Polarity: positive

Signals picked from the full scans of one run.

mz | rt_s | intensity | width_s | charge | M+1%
115.966 | 544 | 1.8e1 | 3 | - | -
121.067 | 544 | 3.5e1 | 4 | - | -
419.237 | 545 | 3.0e1 | 2 | - | -
425.135 | 545 | 2.1e1 | 5 | - | -
112.959 | 545 | 1.3e1 | 3 | - | -
475.263 | 545 | 1.2e1 | 7 | - | -
117.966 | 545 | 9.1e0 | 12 | - | -
106.079 | 545 | 9.1e0 | 5 | - | -
147.069 | 546 | 1.4e1 | 2 | - | -
156.978 | 546 | 1.2e1 | 4 | - | -
489.124 | 546 | 9.1e0 | 4 | - | -
369.167 | 547 | 1.3e1 | 2 | - | -
288.295 | 547 | 1.1e1 | 3 | - | -
154.990 | 548 | 1.7e1 | 8 | - | -
111.986 | 548 | 2.5e1 | 10 | - | -
139.990 | 549 | 1.8e1 | 3 | - | -
410.171 | 549 | 1.5e1 | 3 | - | -
474.260 | 550 | 3.3e1 | 6 | - | -
158.009 | 550 | 3.0e1 | 19 | - | -
112.521 | 550 | 9.1e0 | 5 | - | -
434.262 | 550 | 9.1e0 | 6 | - | -
404.217 | 550 | 3.5e1 | 4 | - | -
130.010 | 551 | 1.7e1 | 2 | - | -
145.935 | 551 | 1.3e1 | 5 | - | -
433.249 | 552 | 4.7e1 | 3 | - | -
110.018 | 552 | 2.9e1 | 5 | - | -
115.968 | 552 | 1.9e1 | 10 | - | -
114.976 | 552 | 1.0e1 | 3 | - | -
169.989 | 552 | 1.9e1 | 6 | - | -
113.017 | 553 | 1.2e1 | 4 | - | -
111.522 | 553 | 1.9e1 | 9 | - | -
241.894 | 553 | 1.7e1 | 9 | - | -
184.989 | 553 | 1.7e1 | 11 | - | -
141.990 | 554 | 9.3e0 | 6 | - | -
186.963 | 554 | 5.0e1 | 22 | - | -
141.962 | 554 | 3.2e1 | 9 | - | -
111.988 | 554 | 2.7e1 | 7 | - | -
111.522 | 555 | 1.9e1 | 9 | - | -
169.983 | 555 | 1.4e1 | 6 | - | -
130.011 | 556 | 1.5e1 | 3 | - | -
258.896 | 556 | 1.0e1 | 4 | - | -
156.969 | 556 | 1.1e1 | 5 | - | -
140.995 | 556 | 9.5e0 | 3 | - | -
182.989 | 557 | 1.2e1 | 5 | - | -
115.971 | 557 | 2.2e1 | 15 | - | -
113.020 | 557 | 9.1e0 | 3 | - | -
141.966 | 558 | 4.3e1 | 13 | - | -
169.983 | 558 | 1.9e1 | 11 | - | -
102.013 | 558 | 1.1e1 | 6 | - | -
112.518 | 559 | 9.1e0 | 8 | - | -
113.016 | 559 | 9.1e0 | 6 | - | -
153.988 | 559 | 9.1e0 | 3 | - | -
182.973 | 560 | 1.3e1 | 3 | - | -
139.988 | 562 | 1.7e1 | 4 | - | -
154.996 | 562 | 1.5e1 | 5 | - | -
117.939 | 562 | 1.1e1 | 6 | - | -
141.002 | 564 | 1.7e1 | 5 | - | -
130.012 | 564 | 1.6e1 | 22 | - | -
184.997 | 564 | 1.4e1 | 4 | - | -
143.966 | 564 | 1.6e1 | 13 | - | -
241.884 | 565 | 1.5e1 | 3 | - | -
153.989 | 566 | 9.1e0 | 10 | - | -
258.890 | 567 | 1.3e1 | 7 | - | -
139.993 | 568 | 2.6e1 | 19 | - | -
111.987 | 568 | 3.2e1 | 13 | - | -
145.935 | 569 | 1.2e1 | 5 | - | -
186.962 | 569 | 4.8e1 | 8 | - | -
111.525 | 570 | 1.9e1 | 10 | - | -
128.956 | 571 | 5.1e1 | 29 | - | -
171.995 | 571 | 1.7e1 | 5 | - | -
115.970 | 572 | 2.0e1 | 12 | - | -
158.005 | 573 | 2.4e1 | 14 | - | -
139.995 | 573 | 2.3e1 | 9 | - | -
112.959 | 574 | 1.2e1 | 4 | - | -
130.971 | 574 | 4.8e1 | 52 | - | -
186.962 | 575 | 4.5e1 | 8 | - | -
159.971 | 575 | 1.5e1 | 16 | - | -
139.991 | 575 | 2.2e1 | 6 | - | -
154.991 | 575 | 1.7e1 | 7 | - | -
117.964 | 575 | 1.1e1 | 5 | - | -
184.988 | 576 | 1.6e1 | 6 | - | -
158.009 | 578 | 2.6e1 | 10 | - | -
141.000 | 579 | 1.2e1 | 5 | - | -
171.999 | 579 | 1.1e1 | 8 | - | -
258.891 | 579 | 1.0e1 | 4 | - | -
186.963 | 583 | 5.1e1 | 14 | - | -
184.987 | 583 | 1.5e1 | 3 | - | -
101.074 | 583 | 1.0e1 | 7 | - | -
243.888 | 583 | 9.1e0 | 4 | - | -
184.992 | 584 | 1.7e1 | 10 | - | -
128.955 | 586 | 4.3e1 | 5 | - | -
141.963 | 586 | 3.5e1 | 4 | - | -
154.995 | 586 | 1.7e1 | 9 | - | -
258.892 | 587 | 1.5e1 | 7 | - | -
143.966 | 587 | 2.0e1 | 23 | - | -
128.957 | 588 | 5.1e1 | 11 | - | -
111.983 | 589 | 1.9e1 | 4 | - | -
165.989 | 589 | 9.1e0 | 3 | - | -
169.983 | 589 | 2.0e1 | 6 | - | -
114.973 | 589 | 1.1e1 | 12 | - | -
